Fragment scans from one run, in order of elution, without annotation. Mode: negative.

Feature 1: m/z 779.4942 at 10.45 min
m/z: 251.202 Int.: 999
m/z: 249.186 Int.: 815
m/z: 252.205 Int.: 194
m/z: 487.290 Int.: 183
m/z: 250.190 Int.: 160
m/z: 488.295 Int.: 63
m/z: 253.093 Int.: 57
m/z: 235.084 Int.: 50
m/z: 719.477 Int.: 35
m/z: 305.196 Int.: 24
m/z: 779.491 Int.: 22
m/z: 720.476 Int.: 21
m/z: 255.233 Int.: 19
m/z: 701.539 Int.: 19
m/z: 721.476 Int.: 19
m/z: 485.277 Int.: 18
m/z: 249.158 Int.: 15
m/z: 251.041 Int.: 15

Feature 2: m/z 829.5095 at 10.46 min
m/z: 301.217 Int.: 999
m/z: 249.186 Int.: 809
m/z: 302.220 Int.: 193
m/z: 537.307 Int.: 151
m/z: 250.188 Int.: 141
m/z: 485.273 Int.: 75
m/z: 253.092 Int.: 65
m/z: 785.667 Int.: 52
m/z: 538.306 Int.: 41
m/z: 769.482 Int.: 37
m/z: 235.081 Int.: 35
m/z: 770.497 Int.: 32
m/z: 126.904 Int.: 32
m/z: 829.514 Int.: 16
m/z: 283.204 Int.: 15
m/z: 301.184 Int.: 15
m/z: 511.288 Int.: 14
m/z: 786.677 Int.: 14

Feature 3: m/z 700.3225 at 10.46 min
m/z: 641.573 Int.: 999
m/z: 312.288 Int.: 427
m/z: 642.575 Int.: 334
m/z: 476.277 Int.: 122
m/z: 313.295 Int.: 93
m/z: 496.276 Int.: 76
m/z: 516.296 Int.: 73
m/z: 456.265 Int.: 58
m/z: 284.996 Int.: 55
m/z: 314.299 Int.: 47
m/z: 477.284 Int.: 46

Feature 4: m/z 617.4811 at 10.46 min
m/z: 363.185 Int.: 999
m/z: 601.449 Int.: 933
m/z: 531.373 Int.: 630
m/z: 532.375 Int.: 365
m/z: 602.453 Int.: 365
m/z: 617.483 Int.: 338
m/z: 364.184 Int.: 205
m/z: 365.181 Int.: 115
m/z: 533.372 Int.: 95
m/z: 615.516 Int.: 75

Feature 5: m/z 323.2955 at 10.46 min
m/z: 323.296 Int.: 999
m/z: 227.197 Int.: 183

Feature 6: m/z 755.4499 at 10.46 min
m/z: 112.986 Int.: 999
m/z: 755.446 Int.: 631
m/z: 126.905 Int.: 524
m/z: 281.248 Int.: 319
m/z: 283.268 Int.: 305
m/z: 112.998 Int.: 290
m/z: 249.185 Int.: 290

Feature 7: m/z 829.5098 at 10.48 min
m/z: 301.218 Int.: 999
m/z: 249.187 Int.: 779
m/z: 302.220 Int.: 225
m/z: 537.305 Int.: 140
m/z: 250.191 Int.: 97
m/z: 785.669 Int.: 61
m/z: 485.277 Int.: 56
m/z: 769.490 Int.: 37
m/z: 253.094 Int.: 36
m/z: 538.308 Int.: 36
m/z: 486.275 Int.: 24
m/z: 303.224 Int.: 23
m/z: 829.507 Int.: 17
m/z: 126.904 Int.: 16
m/z: 283.205 Int.: 15
m/z: 235.082 Int.: 14
m/z: 539.318 Int.: 14
m/z: 770.496 Int.: 13

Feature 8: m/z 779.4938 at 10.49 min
m/z: 251.202 Int.: 999
m/z: 249.186 Int.: 960
m/z: 252.204 Int.: 216
m/z: 487.292 Int.: 180
m/z: 250.189 Int.: 134
m/z: 235.084 Int.: 79
m/z: 719.472 Int.: 72
m/z: 253.094 Int.: 68
m/z: 485.274 Int.: 62
m/z: 488.294 Int.: 42
m/z: 720.472 Int.: 37
m/z: 305.196 Int.: 20
m/z: 701.536 Int.: 19
m/z: 161.045 Int.: 13
m/z: 126.904 Int.: 13
m/z: 236.089 Int.: 12
m/z: 779.490 Int.: 12
m/z: 281.253 Int.: 11

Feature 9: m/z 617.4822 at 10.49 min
m/z: 601.452 Int.: 999
m/z: 531.373 Int.: 896
m/z: 363.183 Int.: 763
m/z: 617.481 Int.: 539
m/z: 602.457 Int.: 390
m/z: 532.373 Int.: 387
m/z: 364.191 Int.: 250
m/z: 533.371 Int.: 181
m/z: 531.344 Int.: 119
m/z: 283.264 Int.: 112
m/z: 603.449 Int.: 101
m/z: 284.264 Int.: 96
m/z: 126.907 Int.: 94

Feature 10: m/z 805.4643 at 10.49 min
m/z: 805.467 Int.: 999
m/z: 126.905 Int.: 930
m/z: 255.234 Int.: 861
m/z: 538.899 Int.: 491
m/z: 315.194 Int.: 396
m/z: 329.287 Int.: 379
m/z: 761.568 Int.: 336
m/z: 315.200 Int.: 327

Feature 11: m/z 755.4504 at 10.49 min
m/z: 112.986 Int.: 999
m/z: 755.448 Int.: 791
m/z: 247.167 Int.: 759
m/z: 126.921 Int.: 408
m/z: 227.201 Int.: 344
m/z: 126.903 Int.: 336
m/z: 283.261 Int.: 336
m/z: 248.176 Int.: 312
m/z: 701.540 Int.: 304

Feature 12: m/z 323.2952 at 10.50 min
m/z: 323.296 Int.: 999

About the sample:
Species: Asparagopsis taxiformis
Acquired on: Bruker timsTOF
Preparation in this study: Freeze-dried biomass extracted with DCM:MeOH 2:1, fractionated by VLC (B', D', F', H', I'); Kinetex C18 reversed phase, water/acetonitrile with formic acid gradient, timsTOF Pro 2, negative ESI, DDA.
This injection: time: Winter; material: gametophyte thalli; extract: crude extract; sampling year: 2021; sample source: sample
Data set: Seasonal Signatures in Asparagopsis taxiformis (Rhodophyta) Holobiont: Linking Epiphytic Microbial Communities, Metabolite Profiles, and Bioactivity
